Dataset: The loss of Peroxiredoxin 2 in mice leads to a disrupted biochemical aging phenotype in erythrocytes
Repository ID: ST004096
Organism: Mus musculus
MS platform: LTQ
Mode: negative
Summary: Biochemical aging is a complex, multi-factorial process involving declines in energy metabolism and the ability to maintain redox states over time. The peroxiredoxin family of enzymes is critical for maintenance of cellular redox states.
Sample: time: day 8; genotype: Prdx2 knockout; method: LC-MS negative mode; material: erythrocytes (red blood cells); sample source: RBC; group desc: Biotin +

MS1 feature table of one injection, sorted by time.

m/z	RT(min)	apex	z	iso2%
286.5	6.74	2.3e3	-	-
348.9	6.74	1.4e3	-	-
316.5	6.75	4.0e3	-	-
330.5	6.75	2.1e3	-	-
282.3	6.77	3.0e3	-	-
302.2	6.78	1.7e3	-	-
329.8	6.78	1.3e3	-	-
311.4	6.78	1.4e3	-	-
294.4	6.78	1.3e3	-	-
234.2	6.79	1.3e3	-	-
329.0	6.80	2.4e3	-	-
328.2	6.81	1.8e3	-	-
326.7	6.81	1.7e3	-	-
325.3	6.84	1.6e3	-	-
350.4	6.84	1.5e3	-	-
222.5	6.85	2.2e3	-	-
260.0	6.85	1.4e3	-	-
218.1	6.87	1.7e3	-	-
244.7	6.88	2.4e3	-	-
278.4	6.92	1.4e3	-	-
204.6	6.93	2.1e3	-	-
378.9	6.93	1.5e3	-	-
344.6	6.93	1.5e3	-	-
226.4	6.94	1.7e3	-	-
287.9	6.94	1.5e3	-	-
330.1	6.94	1.4e3	-	-
333.3	6.95	1.7e3	-	-
268.5	6.95	1.4e3	-	-
287.3	6.96	1.5e3	-	-
314.4	6.96	1.4e3	-	-
330.8	6.96	1.7e3	-	-
372.6	6.97	2.4e3	-	-
222.5	6.98	2.5e3	-	-
106.3	6.99	9.8e3	-	-
294.5	6.99	1.7e3	-	-
329.6	6.99	1.3e3	-	-
218.1	7.00	1.5e3	-	-
328.3	7.00	1.6e3	-	-
408.9	7.01	1.5e3	-	-
266.4	7.01	1.5e3	-	-
312.6	7.02	1.3e3	-	-
314.9	7.03	1.6e3	-	-
315.8	7.03	1.4e3	-	-
263.0	7.03	1.4e3	-	-
273.0	7.05	1.4e3	-	-
268.6	7.05	1.3e3	-	-
287.8	7.05	1.3e3	-	-
301.1	7.06	2.7e3	-	-
258.4	7.06	1.8e3	-	-
330.7	7.06	1.4e3	-	-
240.2	7.06	1.3e3	-	-
499.7	7.07	1.5e3	1	-
363.4	7.08	2.6e3	-	-
300.2	7.08	1.8e3	-	-
303.3	7.08	1.5e3	-	-
454.6	7.08	1.3e3	-	-
258.9	7.09	3.5e3	-	-
298.5	7.09	1.6e3	-	-
315.4	7.09	1.3e3	-	-
328.7	7.09	2.1e3	-	-
230.2	7.09	1.6e3	-	-
363.0	7.12	1.6e3	-	-
392.9	7.13	1.7e3	1	-
156.2	7.13	2.1e3	-	-
245.9	7.14	2.2e3	-	-
272.7	7.17	1.3e3	-	-
314.6	7.18	1.6e3	-	-
202.2	7.19	2.1e3	-	-
295.1	7.19	1.6e3	-	-
351.2	7.23	1.8e3	-	-
156.3	7.24	2.5e3	-	-
287.3	7.25	1.5e3	-	-
222.5	7.26	2.3e3	-	-
258.5	7.26	2.2e3	-	-
274.1	7.26	1.3e3	-	-
373.6	7.27	1.3e3	-	-
329.0	7.34	1.8e3	-	-
295.2	7.35	1.4e3	-	-
272.5	7.37	1.4e3	-	-
366.5	7.45	1.5e3	-	-
